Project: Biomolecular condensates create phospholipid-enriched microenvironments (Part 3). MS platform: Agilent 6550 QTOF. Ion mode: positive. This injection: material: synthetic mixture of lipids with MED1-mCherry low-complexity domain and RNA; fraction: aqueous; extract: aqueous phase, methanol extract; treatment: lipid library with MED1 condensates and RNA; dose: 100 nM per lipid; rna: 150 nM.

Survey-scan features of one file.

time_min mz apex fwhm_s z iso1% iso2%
1.58 278.251 1.5e4 5 - - -
1.58 349.295 1.4e4 7 - - -
1.58 292.227 1.4e4 5 - - -
1.58 372.275 1.3e4 5 - - -
1.58 249.222 1.1e4 4 - - -
1.58 193.124 1.1e4 5 - - -
1.58 278.213 1.1e4 5 - - -
1.58 654.335 9.8e3 4 - - -
1.60 160.061 5.1e4 16 - - -
1.60 251.238 4.5e4 10 - - -
1.60 444.334 4.4e4 4 - - -
1.60 382.296 3.5e4 11 - - -
1.60 223.207 3.1e4 9 - - -
1.60 930.191 2.4e4 10 - - -
1.60 263.233 2.4e4 41 - - -
1.60 391.284 2.0e4 7 - - -
1.60 336.205 1.8e4 6 - - -
1.60 341.270 1.7e4 5 - - -
1.60 212.170 1.7e4 6 - - -
1.60 638.101 1.6e4 7 - - -
1.60 167.108 1.6e4 5 - - -
1.60 348.204 1.5e4 4 - - -
1.60 269.175 1.5e4 5 - - -
1.60 121.052 1.4e4 6 - - -
1.60 121.102 1.4e4 6 - - -
1.60 270.246 1.3e4 5 - - -
1.60 277.246 1.3e4 6 - - -
1.60 258.243 1.2e4 4 - - -
1.60 331.046 1.0e4 6 - - -
1.62 321.131 3.3e4 8 - - -
1.62 175.149 3.3e4 7 - - -
1.62 95.086 3.2e4 16 - - -
1.62 109.102 2.6e4 9 - - -
1.62 318.193 1.3e4 5 - - -
1.62 253.217 1.3e4 5 - - -
1.62 341.197 1.2e4 6 - - -
1.62 259.157 1.2e4 4 - - -
1.62 222.150 9.5e3 4 - - -
1.63 215.129 4.8e4 8 - - -
1.63 388.341 3.3e4 5 - - -
1.63 225.150 3.2e4 8 - - -
1.63 297.244 2.8e4 12 - - -
1.63 309.209 2.5e4 8 - - -
1.63 286.247 2.2e4 6 - - -
1.63 529.432 2.1e4 4 - - -
1.63 255.232 2.0e4 6 - - -
1.63 89.071 1.8e4 6 - - -
1.63 213.150 1.7e4 8 - - -
1.63 230.176 1.6e4 8 - - -
1.63 141.092 1.6e4 5 - - -
1.63 227.130 1.6e4 4 - - -
1.63 199.170 1.5e4 7 - - -
1.63 171.139 1.5e4 5 - - -
1.63 416.220 1.5e4 8 - - -
1.63 285.242 1.5e4 5 - - -
1.63 283.265 1.4e4 4 - - -
1.63 342.303 1.4e4 5 - - -
1.63 292.117 1.3e4 6 - - -
1.63 111.081 1.3e4 5 - - -
1.63 238.220 1.2e4 4 - - -
1.63 322.293 1.2e4 4 - - -
1.63 179.143 1.2e4 4 - - -
1.63 216.160 1.2e4 4 - - -
1.63 282.208 1.1e4 4 - - -
1.63 341.305 1.1e4 6 - - -
1.63 251.166 1.1e4 4 - - -
1.63 165.092 1.1e4 4 - - -
1.63 168.104 1.1e4 4 - - -
1.63 298.203 1.1e4 4 - - -
1.63 232.154 1.0e4 4 - - -
1.63 442.365 1.0e4 6 - - -
1.63 344.280 9.6e3 4 - - -
1.63 161.097 9.2e3 4 - - -
1.63 390.211 9.1e3 5 - - -
1.65 437.374 4.7e4 7 - - -
1.65 258.207 4.1e4 13 - - -
1.65 773.587 2.4e4 7 1 64 -
1.65 173.083 1.9e4 6 - - -
1.65 257.176 1.7e4 8 - - -
1.65 273.174 1.7e4 7 - - -
1.65 385.315 1.5e4 6 - - -
1.65 327.254 1.4e4 5 - - -
1.65 416.299 1.3e4 5 - - -
1.65 201.110 1.3e4 6 - - -
1.65 225.115 1.1e4 6 - - -
1.72 224.161 2.6e4 5 - - -
1.73 678.477 4.2e4 4 - - -
1.73 331.052 2.0e4 23 - - -
1.75 281.246 2.8e4 33 - - -
1.75 299.253 2.6e4 6 - - -
1.75 903.398 2.2e4 19 - - -
1.78 384.296 4.9e4 5 - - -
1.78 279.230 1.5e4 33 - - -
1.80 150.987 3.2e4 15 - - -
1.80 251.186 2.6e4 6 - - -
1.83 590.206 3.5e4 5 - - -
1.83 573.179 3.2e4 4 - - -
1.83 253.215 1.9e4 49 - - -
1.83 177.087 1.9e4 39 - - -
1.85 788.609 3.9e4 6 - - -
1.86 187.070 3.5e4 23 - - -
1.88 189.086 3.3e4 21 - - -
1.88 272.186 2.9e4 30 - - -
1.88 352.232 2.2e4 34 - - -
1.88 129.065 1.6e4 17 - - -
1.90 89.033 3.0e4 55 - - -
1.90 688.521 2.0e4 6 - - -
1.90 123.080 1.5e4 23 - - -
1.91 338.233 1.6e4 14 - - -
1.93 255.159 4.6e4 34 - - -
1.93 371.075 4.1e4 11 - - -
1.93 131.081 3.3e4 21 - - -
1.93 268.067 2.3e4 10 - - -
1.93 229.143 2.2e4 24 - - -
1.93 203.105 1.9e4 21 - - -
1.93 256.160 1.5e4 10 - - -
1.93 97.064 1.4e4 14 - - -
1.95 287.195 4.9e4 9 - - -
1.95 335.330 3.7e4 16 - - -
1.95 307.299 3.5e4 13 - - -
1.95 192.085 3.5e4 10 - - -
1.95 213.148 3.1e4 31 - - -
1.95 297.278 3.0e4 34 - - -
1.95 213.183 3.0e4 32 - - -
1.95 279.160 2.9e4 12 - - -
1.95 271.226 2.9e4 39 - - -
1.95 285.207 2.6e4 30 - - -
1.95 315.255 2.5e4 16 - - -
1.95 930.190 2.4e4 8 - - -
1.95 299.223 2.4e4 28 - - -
1.95 287.222 2.3e4 18 - - -
1.95 301.238 2.2e4 19 - - -
1.95 246.171 2.2e4 24 - - -
1.95 278.180 2.0e4 26 - - -
1.95 315.226 1.9e4 6 - - -
1.95 370.224 1.9e4 4 - - -
1.95 199.169 1.8e4 34 - - -
1.95 171.137 1.8e4 37 - - -
1.95 211.169 1.8e4 27 - - -
1.95 492.389 1.8e4 10 - - -
1.95 267.158 1.7e4 24 - - -
1.95 201.108 1.7e4 7 - - -
1.95 300.256 1.6e4 30 - - -
1.95 363.361 1.5e4 9 - - -
1.95 219.103 1.4e4 13 - - -
1.95 256.231 1.4e4 9 - - -
1.95 327.078 1.3e4 6 - - -
1.95 265.252 1.3e4 5 - - -
1.95 213.113 1.2e4 8 - - -
1.95 265.215 1.2e4 12 - - -
1.96 149.022 5.1e4 20 - - -
1.96 269.247 4.4e4 23 - - -
1.96 255.231 4.3e4 20 - - -
1.96 241.215 4.3e4 21 - - -
1.96 272.222 4.0e4 28 - - -
1.96 165.054 4.0e4 33 - - -
1.96 269.211 3.9e4 36 - - -
1.96 209.155 3.8e4 17 - - -
1.96 255.194 3.8e4 31 - - -
1.96 391.284 3.5e4 32 - - -
1.96 371.314 3.3e4 43 - - -
1.96 313.273 3.3e4 66 - - -
1.96 283.263 3.1e4 32 - - -
1.96 285.242 3.0e4 27 - - -
1.96 195.135 3.0e4 33 - - -
1.96 283.226 3.0e4 36 - - -
1.96 257.175 2.8e4 24 - - -
1.96 173.082 2.8e4 22 - - -
1.96 273.172 2.8e4 22 - - -
1.96 149.059 2.8e4 21 - - -
1.96 291.264 2.7e4 11 - - -
1.96 271.191 2.7e4 27 - - -
1.96 313.237 2.5e4 59 - - -
1.96 243.159 2.3e4 24 - - -
1.96 311.294 2.2e4 31 - - -
1.96 325.273 2.2e4 32 - - -
1.96 254.212 2.1e4 18 - - -
1.96 327.254 2.0e4 33 - - -
1.96 183.101 2.0e4 30 - - -
1.96 277.249 2.0e4 23 - - -
1.96 199.133 1.9e4 24 - - -
1.96 251.195 1.9e4 19 - - -
1.96 181.122 1.9e4 20 - - -
1.96 167.106 1.9e4 27 - - -
1.96 161.095 1.9e4 18 - - -
1.96 211.132 1.9e4 29 - - -
1.96 223.168 1.9e4 12 - - -
1.96 169.086 1.8e4 24 - - -
1.96 256.192 1.8e4 10 - - -
1.96 265.182 1.8e4 32 - - -
1.96 232.154 1.7e4 11 - - -
1.96 243.196 1.7e4 28 - - -
1.96 355.285 1.7e4 35 - - -
1.96 274.202 1.6e4 4 - - -
1.96 301.208 1.6e4 14 - - -
1.96 256.263 1.6e4 8 - - -
1.96 227.128 1.6e4 34 - - -
1.96 199.096 1.6e4 9 - - -
1.96 313.149 1.6e4 6 - - -
1.96 346.258 1.5e4 16 - - -
1.96 275.163 1.4e4 9 - - -
1.96 249.221 1.4e4 24 - - -
1.96 332.242 1.4e4 10 - - -
1.96 242.179 1.3e4 6 - - -
1.96 281.209 1.3e4 12 - - -
1.96 360.273 1.3e4 7 - - -
1.96 250.131 1.2e4 5 - - -
1.96 374.289 1.2e4 11 - - -
1.96 224.129 1.1e4 6 - - -
1.98 225.148 4.7e4 27 - - -
1.98 353.233 3.8e4 32 - - -
1.98 309.214 3.4e4 18 - - -
1.98 299.258 3.2e4 36 - - -
1.98 432.239 2.5e4 33 - - -
1.98 370.259 2.4e4 41 - - -
1.98 323.185 2.0e4 41 - - -
1.98 341.270 2.0e4 28 - - -
1.98 267.229 1.9e4 25 - - -
1.98 421.334 1.8e4 30 - - -
1.98 217.107 1.8e4 14 - - -
1.98 259.156 1.8e4 26 - - -
1.98 121.051 1.7e4 11 - - -
1.98 238.179 1.7e4 20 - - -
1.98 339.289 1.6e4 38 - - -
1.98 155.073 1.6e4 8 - - -
1.98 289.247 1.5e4 11 - - -
1.98 358.298 1.4e4 14 - - -
1.98 243.123 1.3e4 10 - - -
1.98 232.119 1.2e4 6 - - -
2.00 260.164 4.0e4 29 - - -
2.00 312.199 4.0e4 12 - - -
2.00 326.202 3.8e4 34 - - -
2.00 241.182 3.7e4 30 - - -
2.00 297.241 3.5e4 39 - - -
2.00 207.065 3.3e4 50 - - -
2.00 260.183 3.1e4 27 - - -
2.00 239.157 2.6e4 30 - - -
2.00 327.289 2.5e4 35 - - -
2.00 342.226 2.3e4 41 - - -
2.00 355.320 2.1e4 41 - - -
2.00 267.195 2.1e4 29 - - -
2.00 236.127 2.0e4 46 - - -
2.00 95.085 2.0e4 24 - - -
2.00 111.044 1.9e4 12 - - -
2.00 349.346 1.8e4 25 - - -
2.00 109.100 1.8e4 26 - - -
2.00 330.260 1.7e4 13 - - -
2.00 302.239 1.7e4 29 - - -
2.00 307.201 1.7e4 34 - - -
2.00 369.336 1.6e4 35 - - -
2.00 197.117 1.6e4 20 - - -
2.00 370.333 1.6e4 23 - - -
2.00 372.317 1.6e4 34 - - -
2.00 473.264 1.5e4 23 - - -
2.00 354.285 1.5e4 35 - - -
2.00 259.195 1.5e4 6 - - -
2.00 239.199 1.5e4 18 - - -
2.00 255.125 1.5e4 21 - - -
2.00 273.221 1.4e4 8 - - -
2.00 261.241 1.4e4 7 - - -
2.00 302.198 1.3e4 24 - - -
2.00 309.279 1.3e4 14 - - -
2.00 250.181 1.3e4 4 - - -
2.00 322.294 1.2e4 20 - - -
2.00 216.124 1.1e4 5 - - -
2.01 311.256 2.9e4 31 - - -
2.01 341.304 2.7e4 49 - - -
2.01 301.140 2.4e4 14 - - -
2.01 240.196 1.9e4 21 - - -
2.01 286.239 1.8e4 28 - - -
2.01 325.309 1.8e4 35 - - -
2.01 89.070 1.7e4 24 - - -
2.01 329.270 1.7e4 36 - - -
2.01 372.314 1.6e4 17 - - -
2.01 249.185 1.5e4 33 - - -
2.01 225.184 1.4e4 21 - - -
2.01 186.112 1.4e4 6 - - -
2.01 356.318 1.3e4 22 - - -
2.05 312.211 3.2e4 33 - - -
2.05 309.171 2.1e4 42 - - -
2.05 267.124 2.0e4 30 - - -
2.05 215.127 1.9e4 29 - - -
2.05 61.039 1.9e4 20 - - -
2.05 585.430 1.8e4 37 - - -
2.05 342.303 1.6e4 36 - - -
2.05 209.187 1.4e4 10 - - -
2.05 353.340 1.3e4 15 - - -
2.05 427.377 1.1e4 14 - - -
2.06 276.195 4.5e4 55 - - -
2.06 148.060 4.2e4 14 - - -
2.06 289.140 3.6e4 18 - - -
2.06 536.415 1.7e4 14 - - -
2.06 383.352 1.4e4 34 - - -
2.06 902.395 1.2e4 16 - - -
2.06 569.435 1.2e4 17 - - -
2.08 934.640 1.9e4 44 1 63 -
2.08 832.636 1.8e4 15 - - -
2.08 341.196 1.7e4 41 - - -
2.08 218.104 1.6e4 14 - - -
2.08 357.293 1.3e4 19 - - -
2.08 355.231 1.3e4 19 - - -
2.10 262.105 2.6e4 13 - - -
2.10 114.091 1.5e4 13 - - -
2.13 176.091 2.8e4 17 - - -
2.13 256.122 1.4e4 14 - - -
2.15 728.588 1.6e4 14 - - -
2.15 287.125 1.4e4 8 - - -
2.18 794.635 2.0e4 42 - - -
2.18 328.210 2.0e4 42 - - -
2.18 256.192 1.3e4 10 - - -
2.18 223.167 1.3e4 19 - - -
2.18 600.467 1.2e4 13 - - -
2.19 904.693 3.2e4 18 1 54 -
2.19 202.107 1.5e4 20 - - -
2.19 344.279 1.1e4 12 - - -
2.23 168.102 5.0e4 8 - - -
2.23 224.165 2.1e4 32 - - -
2.23 329.260 1.1e4 16 - - -
2.24 158.082 2.2e4 23 - - -
2.28 121.051 1.2e4 20 - - -
2.28 190.107 1.1e4 16 - - -
2.28 369.253 9.4e3 10 - - -
2.28 233.189 8.8e3 10 - - -
2.29 331.281 1.5e4 19 - - -
2.29 232.024 1.1e4 18 - - -
2.31 791.592 1.6e4 18 - - -
2.31 35.058 1.2e4 10 - - -
2.31 861.211 1.0e4 11 - - -
2.33 772.614 2.1e4 22 - - -
2.33 550.628 1.5e4 5 - - -
2.33 876.662 1.2e4 10 - - -
2.33 152.106 1.2e4 12 - - -
2.33 268.014 1.0e4 11 - - -
2.33 722.506 9.5e3 8 - - -
2.34 209.169 3.1e4 7 - - -
2.34 313.983 1.6e4 13 - - -
2.34 744.583 9.7e3 7 - - -
2.36 290.284 4.9e4 14 - - -
2.36 304.299 4.7e4 18 1 26 -
2.36 234.185 2.6e4 10 - - -
2.36 122.096 2.5e4 42 - - -
2.36 346.346 1.9e4 16 - - -
2.36 376.340 1.1e4 15 - - -
2.36 644.495 1.0e4 10 - - -
2.38 318.315 3.3e4 16 - - -
2.38 538.444 2.1e4 6 - - -
2.38 277.266 2.0e4 5 - - -
2.38 374.376 1.1e4 10 - - -
2.39 512.504 1.6e4 4 - - -
2.39 242.051 1.6e4 5 - - -
2.39 360.323 1.1e4 9 - - -
2.41 196.169 5.0e4 16 - - -
2.41 208.134 3.1e4 17 - - -
2.41 519.487 2.4e4 7 - - -
2.41 531.488 2.3e4 7 - - -
2.41 480.513 1.7e4 5 - - -
2.41 332.293 1.7e4 11 - - -
2.41 334.272 1.2e4 6 - - -
2.41 346.309 1.2e4 6 - - -
2.41 547.518 1.1e4 4 - - -
2.41 545.503 1.1e4 4 - - -
2.43 360.362 4.3e4 7 - - -
2.43 503.457 4.0e4 7 1 34 -
2.43 424.450 2.9e4 5 - - -
2.43 452.481 2.4e4 6 - - -
2.43 517.472 2.4e4 6 - - -
2.43 505.472 2.1e4 5 - - -
2.43 318.278 1.8e4 8 - - -
2.43 267.065 1.6e4 5 - - -
2.43 260.236 1.5e4 10 - - -
2.43 212.058 1.5e4 5 - - -
2.43 171.043 1.3e4 4 - - -
2.43 361.357 1.2e4 4 - - -
2.44 224.115 5.1e4 11 1 22 -
2.44 317.057 4.9e4 16 - - -
2.44 396.419 4.4e4 5 - - -
2.44 478.322 3.6e4 6 1 35 -
2.44 540.428 2.6e4 6 - - -
2.44 245.138 2.2e4 21 - - -
2.44 359.315 1.8e4 28 - - -
2.44 227.169 1.7e4 12 - - -
2.44 264.233 1.7e4 4 - - -
2.44 320.258 1.6e4 7 - - -
2.44 446.128 1.4e4 8 - - -
2.44 292.266 1.3e4 7 - - -
2.44 206.152 1.2e4 7 - - -
2.44 482.388 1.1e4 4 - - -
2.44 521.164 1.1e4 10 - - -
2.46 292.226 4.2e4 7 - - -
2.46 488.177 3.6e4 16 - - -
2.46 236.201 2.4e4 7 - - -
2.46 290.248 2.3e4 6 - - -
2.46 306.242 2.1e4 8 - - -
2.46 304.263 2.1e4 7 - - -
2.46 298.309 2.0e4 4 - - -
2.46 418.099 1.7e4 9 - - -
2.46 223.119 1.4e4 14 - - -
2.46 265.182 1.3e4 4 - - -
2.46 278.250 1.2e4 6 - - -
2.46 232.205 1.1e4 5 - - -
